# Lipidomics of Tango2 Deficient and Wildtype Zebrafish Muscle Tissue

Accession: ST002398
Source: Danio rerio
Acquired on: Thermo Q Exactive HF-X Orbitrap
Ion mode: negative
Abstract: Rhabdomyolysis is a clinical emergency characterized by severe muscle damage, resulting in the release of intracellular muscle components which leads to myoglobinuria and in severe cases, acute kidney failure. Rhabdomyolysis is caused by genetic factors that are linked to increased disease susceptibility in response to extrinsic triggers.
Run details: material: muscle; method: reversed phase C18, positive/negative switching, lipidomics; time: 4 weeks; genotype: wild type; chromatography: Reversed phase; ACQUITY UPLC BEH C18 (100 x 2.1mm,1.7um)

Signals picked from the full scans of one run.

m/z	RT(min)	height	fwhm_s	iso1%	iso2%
937.481	11.26	9.3e5	8	74	-
1482.097	11.26	8.0e5	5	-	-
729.621	11.26	8.0e5	9	-	-
1520.120	11.26	7.3e5	10	-	-
303.233	11.26	6.4e5	8	-	-
1479.109	11.26	5.7e5	5	-	-
762.511	11.26	5.4e5	16	-	-
1119.758	11.26	5.3e5	5	-	-
446.305	11.26	4.5e5	6	-	-
1562.152	11.26	3.4e5	5	-	-
674.515	11.28	2.4e6	8	41	-
782.616	11.28	1.7e6	8	61	-
932.672	11.28	1.2e6	4	-	-
926.655	11.28	1.1e6	6	52	-
808.514	11.28	7.6e5	16	-	-
1452.087	11.28	7.4e5	5	-	-
451.453	11.28	7.2e5	18	-	-
894.630	11.28	7.0e5	8	-	-
742.577	11.28	5.8e5	8	-	-
731.612	11.28	5.0e5	8	-	-
737.584	11.28	4.8e5	6	-	-
465.468	11.28	4.6e5	6	-	-
391.000	11.28	4.4e5	16	-	-
914.642	11.31	1.8e6	5	72	-
596.564	11.31	1.8e6	6	-	-
672.563	11.31	1.5e6	6	39	-
768.519	11.31	9.8e5	5	-	-
853.647	11.31	9.7e5	8	-	-
960.675	11.31	6.3e5	5	-	-
793.628	11.31	6.3e5	8	-	-
761.519	11.31	5.3e5	5	-	-
732.616	11.31	4.2e5	5	-	-
1235.802	11.33	2.0e6	5	70	-
835.661	11.33	8.3e5	5	-	-
1129.779	11.33	6.6e5	9	-	-
775.637	11.33	6.6e5	10	-	-
1558.163	11.33	4.6e5	6	-	-
785.515	11.33	4.3e5	6	-	-
1151.783	11.35	1.8e6	8	61	-
1518.156	11.35	7.0e5	9	106	-
753.566	11.37	2.7e6	6	-	-
827.630	11.37	1.8e6	8	36	-
767.611	11.37	1.7e6	6	-	-
1606.189	11.37	1.4e6	9	136	97
1567.190	11.37	1.3e6	10	-	-
1581.181	11.37	1.2e6	9	145	-
1552.169	11.37	7.4e5	9	-	-
848.600	11.37	7.0e5	11	-	-
718.576	11.37	6.6e5	14	59	-
309.280	11.37	5.2e5	6	-	-
796.570	11.39	2.7e6	5	-	-
744.595	11.39	2.4e6	5	54	-
1488.142	11.39	2.0e6	10	105	70
866.630	11.39	1.9e6	9	73	-
1103.763	11.39	1.8e6	13	59	-
1544.169	11.39	1.4e6	10	90	63
1592.207	11.39	1.2e6	5	-	-
1637.219	11.39	1.1e6	9	97	-
1576.172	11.39	9.8e5	13	-	-
1557.168	11.39	9.3e5	9	-	-
255.233	11.39	8.0e5	8	-	-
609.034	11.39	6.0e5	49	-	-
440.997	11.39	3.1e5	13	-	-
1019.544	11.41	1.8e6	9	71	-
283.264	11.41	1.4e6	9	-	-
1560.196	11.41	1.2e6	8	71	-
1672.240	11.41	1.2e6	6	154	-
819.081	11.41	5.8e5	20	-	-
218.876	11.43	2.9e6	10	-	-
281.249	11.43	2.5e6	6	-	-
1610.196	11.43	2.5e6	9	105	84
1617.259	11.43	2.4e6	6	118	52
647.637	11.43	1.7e6	8	-	-
946.589	11.43	1.6e6	9	-	-
833.056	11.43	1.3e6	6	-	-
1688.210	11.43	1.3e6	6	111	60
508.341	11.43	1.2e6	8	-	-
874.584	11.43	8.4e5	8	-	-
801.618	11.43	6.8e5	10	-	-
431.013	11.43	3.8e5	32	-	-
848.650	11.45	2.0e6	8	50	-
1279.829	11.45	1.9e6	5	-	-
916.678	11.45	1.6e6	6	-	-
854.678	11.45	1.4e6	5	-	-
880.617	11.45	7.0e5	5	-	-
1609.206	11.45	5.9e5	9	-	-
367.018	11.45	4.5e5	21	-	-
1591.242	11.47	2.8e6	6	86	67
818.596	11.47	2.4e6	9	-	-
790.578	11.47	2.2e6	16	64	-
976.681	11.47	2.2e6	9	86	-
817.650	11.47	2.0e6	8	-	-
1564.168	11.47	1.9e6	6	70	72
861.637	11.47	1.6e6	13	-	-
871.621	11.47	1.3e6	9	-	-
1605.235	11.47	9.8e5	6	-	-
1627.205	11.47	8.8e5	8	-	-
761.705	11.47	7.7e5	11	-	-
1571.216	11.49	3.0e6	4	112	57
824.622	11.49	2.9e6	8	61	-
880.571	11.49	2.5e6	6	58	-
349.276	11.49	1.4e6	6	-	-
677.647	11.49	1.3e6	8	-	-
890.643	11.49	1.2e6	6	-	-
1585.212	11.49	1.1e6	5	-	-
1643.272	11.49	1.1e6	5	-	-
828.661	11.49	1.1e6	6	-	-
1587.217	11.49	7.0e5	6	-	-
465.468	11.49	4.1e5	21	-	-
688.530	11.52	2.7e6	6	40	-
822.652	11.52	1.7e6	6	-	-
920.642	11.52	1.2e6	6	-	-
1536.196	11.52	1.2e6	6	-	-
1590.152	11.52	1.1e6	5	-	-
627.533	11.52	9.3e5	6	-	-
793.601	11.52	8.5e5	6	-	-
729.563	11.52	8.3e5	15	-	-
868.653	11.52	7.8e5	5	-	-
923.650	11.52	4.7e5	5	-	-
829.581	11.52	4.6e5	5	-	-
934.658	11.54	1.9e6	6	-	-
865.635	11.54	6.2e5	5	-	-
218.871	11.54	4.1e5	22	-	-
218.880	11.56	1.8e6	6	-	-
902.642	11.56	1.3e6	10	50	-
754.572	11.56	8.7e5	6	-	-
1789.296	11.56	8.5e5	5	-	-
1559.169	11.56	8.2e5	9	-	-
1503.187	11.56	7.8e5	8	-	-
747.387	11.56	4.6e5	6	-	-
1079.710	11.58	2.5e6	6	75	-
1130.709	11.58	2.0e6	6	89	-
733.709	11.58	1.2e6	9	66	-
1114.735	11.58	1.1e6	5	60	-
839.565	11.58	5.6e5	15	-	-
749.514	11.58	5.1e5	22	-	-
881.680	11.60	1.8e6	6	-	-
1532.166	11.60	1.5e6	8	104	41
1520.168	11.60	1.4e6	6	-	-
826.643	11.60	1.4e6	6	-	-
821.657	11.60	1.2e6	5	-	-
744.182	11.60	8.5e5	6	-	-
747.500	11.60	8.2e5	14	-	-
1546.185	11.60	8.1e5	8	92	-
889.484	11.60	7.5e5	6	-	-
480.310	11.60	6.1e5	8	-	-
931.492	11.62	2.5e6	8	66	-
1512.104	11.62	2.5e6	5	97	38
788.548	11.62	2.3e6	103	-	-
780.639	11.62	1.9e6	8	-	-
908.641	11.62	1.8e6	9	54	-
1543.219	11.62	1.5e6	6	82	-
802.518	11.62	1.4e6	6	46	-
844.482	11.62	1.2e6	6	56	-
829.534	11.62	1.2e6	8	36	-
1460.110	11.62	1.0e6	8	-	-
863.510	11.62	1.0e6	21	-	-
1516.139	11.62	1.0e6	6	-	-
744.914	11.62	8.3e5	5	-	-
1496.126	11.62	8.1e5	5	-	-
890.489	11.62	8.1e5	6	-	-
1249.818	11.62	7.6e5	5	-	-
1611.214	11.62	7.1e5	6	-	-
858.536	11.62	6.9e5	8	-	-
735.584	11.62	6.5e5	23	-	-
892.490	11.62	5.7e5	5	-	-
742.576	11.62	3.7e5	25	-	-
1567.220	11.64	2.2e6	5	111	54
936.674	11.64	1.7e6	8	-	-
850.637	11.64	1.5e6	13	63	-
695.549	11.64	8.5e5	18	67	-
740.527	11.64	4.6e5	34	-	-
846.083	11.64	4.2e5	33	-	-
488.187	11.64	3.7e5	39	-	-
688.590	11.67	2.7e6	8	51	-
800.628	11.67	2.3e6	6	49	-
642.586	11.67	1.8e6	8	56	-
862.607	11.67	1.4e6	18	-	-
1165.798	11.67	1.1e6	6	82	-
853.668	11.67	8.7e5	5	-	-
678.562	11.67	8.5e5	6	-	-
754.622	11.69	2.5e6	6	56	-
790.602	11.69	1.3e6	6	-	-
1517.207	11.69	9.3e5	4	79	-
766.578	11.69	8.3e5	14	-	-
828.375	11.69	7.3e5	5	-	-
729.618	11.69	7.2e5	28	-	-
636.560	11.69	6.5e5	5	-	-
691.663	11.69	6.2e5	6	-	-
782.536	11.69	5.0e5	21	-	-
626.550	11.69	5.0e5	6	-	-
661.653	11.69	4.7e5	29	-	-
796.085	11.69	3.8e5	10	-	-
664.636	11.69	3.4e5	13	-	-
821.761	11.69	3.4e5	5	-	-
451.019	11.69	3.4e5	18	-	-
341.004	11.69	3.1e5	13	-	-
885.643	11.71	2.5e6	8	43	-
563.554	11.71	2.0e6	9	37	-
872.642	11.71	2.0e6	14	68	-
